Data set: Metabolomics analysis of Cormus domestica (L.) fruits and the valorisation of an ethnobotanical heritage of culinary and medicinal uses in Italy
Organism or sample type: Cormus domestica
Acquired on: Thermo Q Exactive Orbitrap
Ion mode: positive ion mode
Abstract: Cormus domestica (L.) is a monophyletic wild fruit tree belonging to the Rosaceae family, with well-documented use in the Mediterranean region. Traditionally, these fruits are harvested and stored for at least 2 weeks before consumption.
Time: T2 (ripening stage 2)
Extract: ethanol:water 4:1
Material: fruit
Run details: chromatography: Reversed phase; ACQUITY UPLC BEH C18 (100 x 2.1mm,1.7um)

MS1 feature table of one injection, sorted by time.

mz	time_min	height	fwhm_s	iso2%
102.970	0.03	3.7e6	2	-
283.263	0.04	1.2e6	25	-
85.028	0.04	3.4e6	25	-
97.028	0.04	2.1e6	25	-
183.086	0.06	2.3e6	25	-
117.054	0.06	1.8e6	25	-
163.060	0.06	1.8e6	25	-
143.034	0.14	1.5e6	5	-
118.086	0.16	6.4e6	23	-
102.128	0.16	3.3e6	25	-
122.096	0.16	2.2e6	25	-
172.992	0.16	2.0e6	23	-
102.970	0.16	4.4e6	4	-
161.969	0.16	1.6e6	23	-
148.975	0.16	1.2e6	3	-
109.028	0.16	1.1e6	25	-
116.972	0.16	1.1e6	23	-
255.231	0.18	1.3e6	25	-
113.963	0.20	2.0e6	23	-
121.966	0.20	1.8e6	23	-
148.976	0.22	1.1e6	4	-
102.970	0.25	4.1e6	2	-
143.034	0.25	1.5e6	6	-
148.976	0.25	1.1e6	4	-
116.986	0.26	4.3e6	6	-
129.052	0.29	4.4e6	23	-
102.970	0.31	4.1e6	2	-
99.044	0.32	2.2e6	25	-
102.970	0.35	4.2e6	2	-
143.034	0.37	1.7e6	3	-
150.969	0.37	3.8e6	23	-
159.969	0.37	2.4e6	23	-
164.984	0.37	2.2e6	23	-
125.039	0.37	2.2e6	23	-
133.034	0.37	2.0e6	21	-
111.023	0.37	2.0e6	25	-
103.039	0.37	1.6e6	25	-
173.985	0.37	1.3e6	23	-
136.953	0.37	1.1e6	22	-
191.022	0.40	1.4e6	2	-
174.975	0.40	1.1e6	25	-
249.045	0.40	8.2e6	3	13
152.046	0.40	5.6e6	2	-
106.963	0.40	4.7e6	2	-
152.009	0.40	4.2e6	2	-
73.013	0.40	4.1e6	2	-
166.986	0.40	4.1e6	2	-
109.034	0.40	3.4e6	2	-
158.963	0.40	2.4e6	25	-
175.045	0.40	2.2e6	2	-
176.970	0.40	2.0e6	2	-
177.007	0.40	1.9e6	2	-
258.928	0.40	1.9e6	2	-
124.974	0.40	1.8e6	2	-
160.960	0.40	1.4e6	25	-
382.928	0.40	1.4e6	2	-
256.930	0.40	1.3e6	2	-
302.972	0.40	1.3e6	2	-
113.023	0.40	1.3e6	25	-
251.061	0.40	1.2e6	2	-
189.024	0.40	1.1e6	2	-
314.953	0.40	1.1e6	2	-
362.957	0.40	1.1e6	2	-
179.040	0.41	9.4e6	2	16
111.009	0.41	9.0e6	2	-
156.014	0.41	8.8e6	2	72
161.029	0.41	8.6e6	3	17
165.061	0.41	8.5e6	2	17
160.045	0.41	7.8e6	2	-
100.024	0.41	7.2e6	2	12
151.035	0.41	6.8e6	2	15
114.040	0.41	6.2e6	2	13
182.962	0.41	5.9e6	2	-
241.999	0.41	5.5e6	2	-
198.940	0.41	5.0e6	2	16
286.958	0.41	4.7e6	2	-
166.025	0.41	4.6e6	2	-
231.035	0.41	4.5e6	3	-
70.979	0.41	3.5e6	2	-
217.951	0.41	3.4e6	2	-
181.002	0.41	3.1e6	2	-
256.015	0.41	3.1e6	2	27
82.014	0.41	3.1e6	2	-
171.991	0.41	3.0e6	2	-
330.931	0.41	2.6e6	2	-
400.938	0.41	2.6e6	2	-
88.952	0.41	2.5e6	2	-
174.025	0.41	2.5e6	2	-
129.003	0.41	2.3e6	2	-
272.943	0.41	2.3e6	2	-
254.933	0.41	2.3e6	2	-
223.989	0.41	2.2e6	2	-
287.959	0.41	2.2e6	2	-
184.959	0.41	2.1e6	2	-
177.024	0.41	2.1e6	2	-
240.917	0.41	2.0e6	2	-
300.974	0.41	2.0e6	2	-
262.992	0.41	2.0e6	2	-
159.050	0.41	2.0e6	2	-
243.000	0.41	2.0e6	2	-
118.035	0.41	1.8e6	2	-
398.905	0.41	1.8e6	2	-
265.023	0.41	1.8e6	3	-
160.993	0.41	1.8e6	2	-
144.981	0.41	1.7e6	2	-
312.920	0.41	1.7e6	2	-
344.946	0.41	1.7e6	2	-
401.940	0.41	1.7e6	2	-
243.997	0.41	1.6e6	2	-
138.989	0.41	1.6e6	2	-
222.978	0.41	1.6e6	2	-
183.963	0.41	1.5e6	2	-
174.061	0.41	1.5e6	2	-
239.966	0.41	1.5e6	2	-
414.954	0.41	1.5e6	2	-
348.941	0.41	1.4e6	2	-
402.936	0.41	1.4e6	2	-
242.914	0.41	1.4e6	2	-
70.998	0.41	1.3e6	2	-
162.043	0.41	1.3e6	2	-
213.024	0.41	1.2e6	2	-
173.066	0.41	1.1e6	2	-
274.940	0.41	1.1e6	2	-
268.948	0.41	2.6e6	2	47
138.991	0.41	2.5e6	2	-
288.956	0.41	2.3e6	2	-
89.107	0.41	1.5e6	2	-
188.175	0.42	2.6e6	3	-
130.086	0.42	2.1e6	1	-
145.026	0.42	1.8e6	1	-
156.077	0.42	1.3e6	1	-
488.789	0.43	1.0e7	1	51
336.843	0.43	5.8e6	1	-
572.750	0.43	4.3e6	1	63
252.882	0.43	3.8e6	1	-
420.805	0.43	2.8e6	1	-
656.711	0.43	2.5e6	1	57
504.766	0.43	2.2e6	1	-
492.784	0.43	1.2e6	1	-
338.841	0.43	1.2e6	1	-
588.727	0.43	1.1e6	1	-
740.672	0.43	1.3e6	1	-
294.843	0.44	9.6e6	2	-
546.727	0.44	6.2e6	1	11
251.030	0.44	5.9e6	1	-
442.796	0.44	5.0e6	1	-
526.757	0.44	5.0e6	2	-
358.834	0.44	4.9e6	2	-
462.765	0.44	4.7e6	1	-
213.074	0.44	4.5e6	2	-
190.912	0.44	3.7e6	2	-
210.882	0.44	2.5e6	2	-
218.042	0.44	2.3e6	2	-
878.576	0.44	2.3e6	1	-
528.755	0.44	2.2e6	1	-
880.574	0.44	2.2e6	1	-
126.921	0.44	2.1e6	2	-
444.794	0.44	2.1e6	1	-
610.718	0.44	2.0e6	1	-
630.689	0.44	1.9e6	1	-
378.804	0.44	1.8e6	1	-
964.535	0.44	1.8e6	1	-
962.536	0.44	1.5e6	1	-
360.832	0.44	1.3e6	2	-
694.679	0.44	1.2e6	1	-
710.653	0.44	5.1e6	1	73
794.615	0.44	3.5e6	1	76
112.895	0.44	1.7e6	2	-
214.850	0.45	5.8e6	1	-
320.235	0.45	2.0e6	3	-
176.894	0.45	1.7e6	1	-
270.961	0.45	9.5e6	1	-
99.043	0.45	2.6e6	2	-
105.104	0.45	2.5e6	2	-
183.005	0.45	1.2e6	2	-
309.058	0.46	9.6e6	1	-
399.089	0.46	6.3e6	1	-
217.011	0.46	5.2e6	1	-
175.119	0.46	5.0e6	4	-
189.016	0.46	4.2e6	1	-
191.031	0.46	3.7e6	1	-
203.031	0.46	3.6e6	2	-
397.074	0.46	3.3e6	1	-
395.058	0.46	3.1e6	1	-
387.147	0.46	2.8e6	1	-
118.086	0.46	2.8e6	2	-
298.992	0.46	2.3e6	1	-
103.039	0.46	9.6e6	1	-
272.133	0.46	4.9e6	1	-
281.063	0.46	3.8e6	2	-
277.032	0.46	3.3e6	1	-
385.131	0.46	3.2e6	2	-
235.021	0.46	3.2e6	1	-
122.081	0.46	2.8e6	2	-
247.021	0.46	1.7e6	2	-
256.102	0.46	1.1e6	1	-
120.065	0.47	9.6e6	2	-
166.053	0.47	8.8e6	2	-
270.118	0.47	7.0e6	2	-
265.091	0.47	6.3e6	3	-
